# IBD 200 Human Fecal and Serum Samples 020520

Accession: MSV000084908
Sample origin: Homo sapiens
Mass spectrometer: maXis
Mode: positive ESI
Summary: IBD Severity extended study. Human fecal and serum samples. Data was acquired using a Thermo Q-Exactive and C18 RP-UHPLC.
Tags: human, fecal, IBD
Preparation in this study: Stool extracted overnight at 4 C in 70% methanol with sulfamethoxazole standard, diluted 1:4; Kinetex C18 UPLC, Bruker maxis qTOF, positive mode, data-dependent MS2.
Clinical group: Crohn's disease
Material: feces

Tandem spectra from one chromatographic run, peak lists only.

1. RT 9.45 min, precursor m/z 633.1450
mass = [123.0445, 225.0493, 287.0067, 301.0636, 302.0590, 311.0006, 355.0698, 356.0717, 357.0701, 360.0221, 381.1862, 497.1216, 631.4741, 633.1489]
rel = [1, 1, 1, 1, 1, 1, 3, 2, 4, 1, 1, 1, 1, 100]

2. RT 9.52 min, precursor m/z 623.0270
mass = [289.9410, 331.9541, 351.9596, 393.9688, 413.9767, 415.9712, 455.9885, 457.9806, 475.9940, 477.9898, 540.0052, 541.0091, 558.0176, 559.0196, 623.0314]
rel = [4, 6, 4, 13, 12, 8, 13, 4, 15, 22, 74, 8, 23, 4, 100]

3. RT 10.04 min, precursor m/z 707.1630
mass = [80.9473, 223.0629, 224.0631, 225.0525, 268.0028, 284.8127, 297.0919, 299.0632, 300.0646, 301.0646, 355.0641, 356.0746, 357.0687, 361.0204, 371.1035, 372.0997, 677.9753, 707.1697]
rel = [1, 2, 1, 1, 2, 1, 2, 1, 2, 2, 3, 3, 3, 2, 1, 1, 1, 100]

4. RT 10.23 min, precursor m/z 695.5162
mass = [190.9003, 246.0261, 253.1449, 323.2740, 358.8129, 367.1716, 693.3719, 695.5237]
rel = [12, 5, 4, 6, 6, 5, 4, 100]

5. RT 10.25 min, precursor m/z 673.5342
mass = [80.9496, 95.0873, 167.1436, 207.1363, 215.1842, 245.1559, 247.1611, 309.2564, 310.2668, 319.2410, 337.2530, 338.2580, 355.2620, 356.2688, 373.2700, 374.2809, 394.9698]
rel = [7, 6, 6, 7, 10, 17, 8, 55, 22, 5, 39, 12, 100, 26, 12, 10, 5]

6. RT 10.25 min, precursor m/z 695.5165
mass = [80.9493, 190.9035, 197.0744, 695.5211]
rel = [6, 14, 5, 100]

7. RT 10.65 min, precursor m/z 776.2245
mass = [80.9479, 223.0660, 281.0543, 285.0112, 297.0816, 299.0593, 355.0703, 356.0700, 357.0687, 358.0709, 359.0293, 360.0278, 371.1003, 372.0984, 429.0906, 430.0856, 445.1205, 446.1221]
rel = [13, 33, 34, 12, 13, 48, 100, 45, 32, 16, 19, 14, 73, 24, 34, 18, 23, 18]

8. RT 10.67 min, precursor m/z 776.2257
mass = [149.0454, 223.0649, 239.1782, 281.0544, 285.0096, 297.0837, 299.0565, 300.0575, 355.0707, 356.0728, 357.0623, 359.0334, 361.0274, 371.1009, 429.0945, 445.1179, 453.3130, 503.1120]
rel = [16, 40, 10, 13, 17, 13, 22, 10, 100, 30, 28, 16, 13, 53, 21, 9, 10, 15]

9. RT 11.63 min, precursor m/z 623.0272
mass = [90.9780, 226.9524, 311.9507, 331.9537, 351.9652, 393.9699, 411.9812, 413.9787, 415.9674, 455.9845, 457.9780, 475.9913, 477.9890, 540.0089, 541.0097, 558.0189, 559.0242, 623.0318]
rel = [7, 5, 6, 5, 7, 12, 5, 8, 8, 17, 6, 11, 46, 100, 11, 26, 6, 100]

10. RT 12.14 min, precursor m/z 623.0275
mass = [90.9778, 135.0038, 158.9648, 216.9227, 226.9490, 290.9271, 331.9499, 351.9585, 393.9703, 413.9747, 415.9776, 455.9928, 476.0008, 477.9866, 540.0054, 541.0129, 558.0146, 623.0317]
rel = [6, 6, 6, 7, 8, 5, 9, 6, 15, 10, 7, 11, 10, 18, 84, 7, 19, 100]

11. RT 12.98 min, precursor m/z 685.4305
mass = [90.9775, 158.9650, 206.8913, 216.9219, 226.9516, 237.1096, 280.8949, 287.0887, 382.2224, 614.8396, 685.4346]
rel = [2, 4, 3, 15, 11, 3, 3, 3, 3, 2, 100]

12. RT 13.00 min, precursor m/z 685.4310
mass = [90.9755, 107.9670, 158.9622, 200.9533, 216.9224, 218.9181, 226.9555, 243.9529, 386.1896, 398.9293, 497.2857, 683.6209, 685.4352]
rel = [4, 2, 3, 3, 6, 3, 10, 2, 2, 2, 2, 3, 100]

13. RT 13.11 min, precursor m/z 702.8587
mass = [90.9770, 158.9636, 179.0689, 200.9529, 216.9246, 218.9214, 219.0584, 226.9522, 227.9528, 238.9936, 294.8600, 362.9272, 430.9209, 596.9431]
rel = [5, 21, 4, 8, 9, 3, 6, 100, 6, 4, 3, 18, 5, 4]

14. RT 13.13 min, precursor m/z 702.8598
mass = [90.9771, 158.9650, 200.9509, 216.9256, 218.9212, 226.9514, 227.9543, 294.9362, 336.9272, 362.9297, 430.9114]
rel = [8, 18, 8, 5, 4, 100, 5, 6, 4, 23, 9]

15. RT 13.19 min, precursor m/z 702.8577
mass = [90.9782, 158.9648, 226.9522, 227.9537, 294.9443, 362.9268, 430.9129]
rel = [4, 17, 100, 4, 5, 18, 9]

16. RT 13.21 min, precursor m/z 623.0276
mass = [226.9493, 280.8954, 289.9446, 290.9243, 331.9542, 351.9568, 393.9688, 413.9751, 415.9691, 455.9845, 457.9813, 475.9958, 477.9888, 478.9873, 540.0053, 541.0097, 558.0161, 623.0311]
rel = [5, 7, 6, 5, 8, 5, 15, 11, 11, 9, 8, 13, 27, 5, 81, 10, 24, 100]

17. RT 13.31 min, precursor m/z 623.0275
mass = [331.9540, 351.9610, 353.9567, 393.9709, 413.9772, 415.9747, 455.9863, 457.9842, 475.9926, 477.9902, 540.0069, 541.0089, 558.0162, 559.0187, 623.0325]
rel = [7, 5, 4, 14, 8, 12, 14, 5, 16, 31, 83, 11, 26, 4, 100]

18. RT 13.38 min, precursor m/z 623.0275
mass = [331.9549, 351.9618, 393.9718, 413.9809, 415.9727, 455.9864, 457.9856, 475.9944, 477.9897, 540.0062, 541.0128, 558.0165, 623.0319]
rel = [7, 4, 14, 9, 10, 14, 4, 15, 29, 73, 6, 31, 100]

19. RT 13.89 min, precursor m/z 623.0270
mass = [331.9539, 351.9604, 393.9707, 413.9748, 415.9732, 455.9882, 457.9833, 475.9942, 477.9902, 540.0063, 541.0095, 558.0176, 559.0198, 623.0314]
rel = [5, 4, 12, 9, 9, 12, 3, 10, 30, 68, 7, 23, 4, 100]

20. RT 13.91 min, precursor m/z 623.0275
mass = [289.9430, 331.9547, 393.9713, 413.9783, 415.9742, 455.9886, 457.9805, 475.9940, 477.9908, 540.0064, 541.0095, 558.0179, 623.0314]
rel = [5, 9, 15, 9, 10, 12, 4, 16, 28, 79, 12, 24, 100]
